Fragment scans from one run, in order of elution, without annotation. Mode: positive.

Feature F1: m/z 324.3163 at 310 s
> 33 %	324.3158
8–33 %	71.0519; 88.0819; 97.0713; 156.1163; 170.1339; 184.1506
≤ 8 %	83.0539; 100.0463; 114.0636; 198.1675; 226.2023; 240.2177; 254.2350

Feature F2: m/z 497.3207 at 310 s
> 33 %	437.2977; 438.3006
8–33 %	495.3391; 497.3202
≤ 8 %	439.3074

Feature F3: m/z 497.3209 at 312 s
> 33 %	437.2970; 438.3014; 495.3407; 497.3207
8–33 %	439.3070
≤ 8 %	109.0723; 147.0936; 381.2871

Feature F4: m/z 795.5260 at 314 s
> 33 %	511.2838; 795.5261
8–33 %	512.2861
≤ 8 %	116.0256; 437.1874; 495.2859; 496.2959; 513.2938; 793.4312; 793.4954

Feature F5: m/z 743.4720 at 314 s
> 33 %	587.3560; 743.4720
8–33 %	251.1865; 325.2275; 381.2900; 565.4464; 588.3599; 740.5014; 741.4515
≤ 8 %	223.1873; 382.2950; 589.3618; 740.7267; 741.7349

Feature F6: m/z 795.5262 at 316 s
> 33 %	511.2837; 795.5264
8–33 %	495.2902; 512.2883
≤ 8 %	116.0259; 210.1284; 309.2274; 311.2422; 496.2964; 509.2741; 513.2882; 761.4222; 763.5126; 793.4857

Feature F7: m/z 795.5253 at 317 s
> 33 %	795.5266
8–33 %	495.2900; 511.2854; 512.2883
≤ 8 %	311.2506; 323.2091; 496.2962; 509.2680; 739.4971; 793.5098

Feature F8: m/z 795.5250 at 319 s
> 33 %	795.5263
8–33 %	495.2908; 511.2843; 793.5089
≤ 8 %	210.1283; 311.2478; 312.2481; 323.2097; 496.2935; 509.2699; 510.2717; 512.2925; 739.4969; 763.4863

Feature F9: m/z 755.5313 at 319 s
> 33 %	311.2479
8–33 %	309.2313; 312.2502; 533.4529; 593.4719; 603.3480
≤ 8 %	325.2647; 534.4577; 594.4790; 752.6359; 753.4380

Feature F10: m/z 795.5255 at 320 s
> 33 %	495.2901; 793.5097; 795.5249
8–33 %	323.2100; 496.2918; 509.2706
≤ 8 %	305.2006; 311.2475; 510.2722; 511.2829; 512.2836

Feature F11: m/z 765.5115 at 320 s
> 33 %	765.5152
8–33 %	511.2882; 763.4973
≤ 8 %	109.0734; 116.0229; 289.2085; 307.2171; 439.2632; 495.2849; 512.2899; 762.4810; 762.7092; 763.6287; 763.6989

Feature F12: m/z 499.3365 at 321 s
> 33 %	437.2968; 499.3360
8–33 %	438.2996; 497.3196
≤ 8 %	119.0599; 153.1053; 207.0809; 221.0989; 439.3113; 446.3780; 447.3897; 496.2997; 497.2518

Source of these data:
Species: Lyngbya sp.
Mass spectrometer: impact HD
Latitude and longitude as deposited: 4.27 S, 152.34 E
Extract: dichloromethane-methanol (2:1)
Shrimp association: shrimp
Setting: Papua New Guinea
Material: cyanobacterial biomass
Study: Moorena bouillonii extracts
Keywords: Cyanobacterium, Moorena bouillonii
